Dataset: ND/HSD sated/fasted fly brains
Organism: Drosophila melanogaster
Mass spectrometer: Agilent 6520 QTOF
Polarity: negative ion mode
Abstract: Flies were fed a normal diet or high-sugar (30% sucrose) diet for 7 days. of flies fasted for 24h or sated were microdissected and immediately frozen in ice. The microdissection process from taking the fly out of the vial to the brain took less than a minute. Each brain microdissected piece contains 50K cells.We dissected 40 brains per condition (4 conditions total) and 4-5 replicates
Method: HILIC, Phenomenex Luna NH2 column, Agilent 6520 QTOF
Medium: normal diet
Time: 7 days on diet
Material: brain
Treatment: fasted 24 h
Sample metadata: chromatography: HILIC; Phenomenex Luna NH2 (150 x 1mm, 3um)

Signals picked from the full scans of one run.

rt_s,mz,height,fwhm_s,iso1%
164,254.903,6.4e2,24,-
165,247.048,7.3e2,6,-
166,623.572,1.3e3,13,-
166,784.490,1.1e3,4,-
166,98.952,7.3e2,81,-
167,651.603,1.2e3,12,-
167,208.072,9.3e2,19,-
169,199.169,9.8e2,7,-
170,810.540,8.6e2,9,-
171,826.517,1.0e3,17,59
171,466.330,6.6e2,8,-
172,824.519,1.1e3,14,-
172,764.520,6.6e2,16,-
173,674.508,1.4e3,7,48
174,798.494,1.0e3,13,54
174,253.216,1.0e3,8,-
175,662.474,2.0e3,7,-
175,684.460,1.6e3,6,-
175,115.076,8.3e2,31,-
177,880.025,1.9e3,7,-
177,800.493,1.2e3,13,48
179,205.158,1.3e3,34,-
179,212.075,8.5e2,45,-
180,235.180,1.7e3,8,26
180,727.993,7.9e2,27,-
181,152.933,7.7e2,12,-
182,292.892,7.1e2,9,-
182,1010.566,6.7e2,7,-
183,282.274,1.2e3,24,-
183,232.920,1.1e3,17,-
183,199.169,7.9e2,46,-
184,473.303,9.4e2,7,-
186,709.526,1.3e3,16,-
186,270.880,1.2e3,80,-
186,233.043,6.4e2,27,-
187,609.380,1.6e3,9,-
187,697.297,8.6e2,15,-
188,143.107,1.5e3,49,-
188,235.181,1.4e3,25,-
188,208.072,1.2e3,13,-
188,193.056,9.5e2,10,-
188,725.502,7.7e2,11,-
188,121.032,7.5e2,9,-
189,233.047,7.2e2,18,-
189,138.940,7.1e2,30,-
189,237.095,6.4e2,12,-
189,177.038,6.4e2,25,-
190,681.491,1.5e3,7,41
190,132.936,1.2e3,54,-
193,477.327,1.6e3,8,-
193,605.997,8.5e2,76,-
194,491.343,1.2e3,8,-
194,591.581,7.5e2,9,-
195,285.101,1.9e3,16,-
195,703.540,1.4e3,19,44
195,527.307,1.1e3,9,50
195,121.029,8.8e2,25,-
195,134.046,8.5e2,28,-
196,243.062,1.6e3,32,-
196,174.955,1.4e3,57,-
196,258.919,1.1e3,22,-
196,653.463,9.6e2,14,37
197,363.240,1.6e3,17,-
197,603.450,1.5e3,12,38
197,478.302,1.4e3,4,-
197,713.504,1.3e3,22,-
197,677.522,1.3e3,13,60
197,237.098,7.9e2,41,-
197,254.960,6.8e2,5,-
197,254.908,6.7e2,15,-
198,463.309,1.3e3,8,-
198,193.054,1.2e3,12,-
198,449.292,7.2e2,10,-
199,349.246,1.9e3,10,-
199,1042.045,8.2e2,25,-
199,134.972,7.4e2,41,-
199,176.928,7.1e2,32,-
199,966.785,7.0e2,22,-
200,208.069,1.3e3,35,-
200,435.279,9.7e2,9,-
201,194.939,1.6e3,38,-
201,494.359,1.3e3,12,-
201,365.232,1.2e3,12,-
201,285.046,8.8e2,21,-
201,421.261,6.8e2,13,-
202,156.946,1.2e3,50,-
202,505.338,8.9e2,13,-
202,506.327,8.8e2,10,-
202,649.491,8.4e2,13,43
202,508.335,7.2e2,12,-
203,192.902,1.1e3,51,-
203,506.333,9.9e2,9,-
204,675.507,7.1e2,13,-
206,247.047,1.3e3,7,-
206,233.044,6.8e2,5,-
206,673.499,6.6e2,17,-
207,800.536,1.2e3,6,-
207,254.904,8.9e2,21,-
208,208.934,1.2e3,23,-
208,281.034,1.1e3,26,-
